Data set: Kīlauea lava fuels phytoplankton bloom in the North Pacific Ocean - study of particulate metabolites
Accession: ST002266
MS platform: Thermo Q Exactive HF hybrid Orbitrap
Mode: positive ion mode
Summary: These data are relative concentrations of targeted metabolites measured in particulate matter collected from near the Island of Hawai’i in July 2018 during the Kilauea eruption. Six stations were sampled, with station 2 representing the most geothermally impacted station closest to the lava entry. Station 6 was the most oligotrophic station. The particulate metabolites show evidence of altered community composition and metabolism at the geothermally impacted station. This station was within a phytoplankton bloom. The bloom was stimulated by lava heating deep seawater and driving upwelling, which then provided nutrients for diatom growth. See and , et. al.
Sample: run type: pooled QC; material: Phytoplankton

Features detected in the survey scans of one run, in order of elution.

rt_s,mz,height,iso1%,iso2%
365,95.546,3.4e4,-,-
365,190.058,4.8e4,-,-
365,99.014,4.6e4,-,-
365,142.996,3.5e4,-,-
365,101.079,3.5e4,-,-
366,110.522,5.4e5,-,-
366,94.546,2.0e5,-,-
366,179.107,3.3e4,-,-
367,140.143,3.4e4,-,-
367,355.762,1.2e5,-,-
368,189.065,4.2e4,-,-
368,103.034,3.9e4,-,-
368,274.090,4.1e4,-,-
368,315.096,3.6e4,-,-
368,302.914,3.4e4,-,-
368,97.040,3.1e4,-,-
369,95.050,5.1e5,-,-
369,145.074,3.9e4,-,-
369,123.551,5.2e4,-,-
370,134.097,3.1e4,-,-
370,95.050,5.2e5,-,-
370,124.041,1.6e5,-,-
371,110.522,5.4e5,-,-
371,100.076,4.8e5,-,-
371,349.265,1.3e5,-,-
371,213.283,3.5e4,-,-
371,101.768,3.4e4,-,-
371,224.971,3.6e4,-,-
371,102.301,3.5e4,-,-
371,214.901,3.2e4,-,-
372,123.550,4.9e4,-,-
372,293.930,3.2e4,-,-
372,304.690,3.1e4,-,-
372,195.102,3.2e4,-,-
373,184.003,1.4e5,-,-
374,218.157,3.0e5,-,-
374,236.165,2.4e5,19,-
374,272.199,6.4e4,-,-
374,179.014,3.4e4,-,-
374,211.133,3.3e4,-,-
374,185.115,3.1e4,-,-
375,132.035,4.0e4,-,-
375,143.048,5.2e4,-,-
375,209.154,3.9e4,-,-
376,101.985,9.8e4,-,-
376,95.050,4.9e5,-,-
376,349.265,8.6e4,-,-
376,380.192,6.5e4,-,-
376,363.165,4.3e4,-,-
377,426.297,4.2e4,-,-
377,249.938,3.7e4,-,-
378,201.150,1.5e5,-,-
378,566.428,8.6e4,-,-
378,240.139,5.8e4,-,-
378,119.086,3.8e4,-,-
379,101.980,1.3e5,-,-
379,203.128,9.2e4,-,-
379,323.128,6.9e4,-,-
379,122.476,4.7e4,-,-
379,162.068,4.6e4,-,-
379,185.118,4.1e4,-,-
379,182.581,3.9e4,-,-
379,90.009,3.6e4,-,-
379,114.965,3.1e4,-,-
380,112.018,2.8e5,-,-
380,94.546,1.9e5,-,-
380,361.196,8.7e4,-,-
380,360.190,7.1e4,-,-
380,178.099,4.5e4,-,-
380,110.522,5.6e5,-,-
380,95.044,2.5e5,-,-
380,179.126,3.5e4,-,-
381,95.050,4.5e5,-,-
381,338.218,4.7e4,-,-
381,343.173,4.6e4,-,-
382,135.117,3.2e4,-,-
383,198.149,3.3e5,15,-
383,216.159,2.1e5,-,-
383,296.141,6.3e4,-,-
383,170.154,5.7e4,-,-
383,99.014,3.2e4,-,-
383,249.185,3.2e4,-,-
384,412.305,1.3e5,42,-
385,95.044,3.6e5,-,-
385,94.546,2.2e5,-,-
385,356.254,5.0e4,-,-
385,226.012,3.0e4,-,-
386,201.131,1.1e5,-,-
386,197.117,3.4e4,-,-
387,100.076,4.3e5,-,-
387,99.014,5.0e4,-,-
387,496.180,3.6e4,-,-
387,101.769,3.2e4,-,-
387,102.091,1.1e5,-,-
387,151.005,4.0e4,-,-
388,102.088,1.6e5,-,-
388,101.980,1.6e5,-,-
388,214.253,7.8e4,-,-
388,202.143,6.6e4,-,-
388,145.073,6.6e4,-,-
388,144.890,6.5e4,-,-
388,139.103,6.3e4,-,-
388,167.125,5.9e4,-,-
388,110.080,5.9e4,-,-
388,138.931,5.6e4,-,-
388,122.618,5.5e4,-,-
388,122.476,5.4e4,-,-
388,166.899,5.2e4,-,-
388,109.959,5.1e4,-,-
388,155.091,3.4e4,-,-
388,623.007,6.6e4,-,-
388,145.076,4.7e4,-,-
388,122.620,3.6e4,-,-
389,195.102,3.5e4,-,-
389,95.050,4.4e5,-,-
389,304.248,4.9e4,-,-
389,125.045,4.3e4,-,-
389,106.065,3.1e4,-,-
390,125.038,2.4e5,-,-
390,405.807,9.3e4,47,-
390,151.075,3.4e4,-,-
391,440.312,2.1e5,26,-
391,157.086,3.2e4,-,-
391,153.127,6.0e4,-,-
392,110.522,5.9e5,-,-
392,201.146,5.3e4,-,-
392,171.138,4.0e4,-,-
392,219.161,3.8e4,-,-
392,210.113,3.6e4,-,-
393,222.112,1.5e5,-,-
393,143.048,6.4e4,-,-
393,202.180,4.1e4,-,-
393,99.014,3.5e4,-,-
394,95.050,3.9e5,-,-
394,340.190,7.1e4,-,-
395,387.199,1.1e5,-,-
395,193.063,3.1e4,-,-
395,382.243,9.1e4,-,-
395,189.065,3.3e4,-,-
396,260.149,4.5e4,-,-
396,95.044,3.0e5,-,-
396,208.133,5.6e4,-,-
396,135.081,3.5e4,-,-
396,90.009,3.5e4,-,-
397,123.551,6.4e4,-,-
397,243.159,4.4e4,-,-
397,311.905,3.4e4,-,-
397,102.301,3.2e4,-,-
398,110.522,5.7e5,-,-
398,101.980,1.2e5,-,-
398,122.476,4.6e4,-,-
398,145.074,3.4e4,-,-
398,260.936,3.4e4,-,-
398,168.999,3.0e4,-,-
399,265.123,2.0e5,-,-
399,181.102,6.5e4,-,-
399,214.253,4.1e4,-,-
399,122.618,3.7e4,-,-
399,111.522,7.5e4,-,-
400,468.847,7.2e4,-,-
400,195.102,3.0e4,-,-
400,200.164,5.9e4,-,-
400,319.937,3.5e4,-,-
401,280.158,1.2e5,-,-
401,224.988,4.4e4,-,-
401,95.044,3.4e5,-,-
401,343.212,1.7e5,19,-
401,148.977,3.1e4,-,-
402,100.076,3.9e5,-,-
402,373.179,1.6e5,-,-
402,679.512,6.3e4,-,-
402,186.027,3.7e4,-,-
403,340.260,1.4e5,61,-
403,205.086,9.6e4,-,-
403,149.096,3.7e4,-,-
403,170.981,3.3e4,-,-
403,340.816,3.4e4,-,-
404,120.024,1.5e5,-,-
404,412.797,6.3e4,-,-
404,260.186,3.4e4,-,-
404,713.066,3.2e4,-,-
405,426.270,1.7e5,-,-
405,288.217,7.7e4,-,-
405,431.225,5.8e4,-,-
405,209.201,5.1e4,-,-
405,118.047,3.1e4,-,-
406,99.081,3.2e4,-,-
407,424.317,3.2e4,-,-
407,227.164,3.2e4,-,-
408,304.690,3.2e4,-,-
408,131.035,3.2e4,-,-
409,131.534,3.0e5,-,-
409,231.143,7.2e4,-,-
409,99.014,5.1e4,-,-
409,270.964,3.9e4,-,-
409,214.253,3.8e4,-,-
409,243.159,3.1e4,-,-
409,180.544,3.1e4,-,-
410,169.086,6.3e4,-,-
410,123.550,6.1e4,-,-
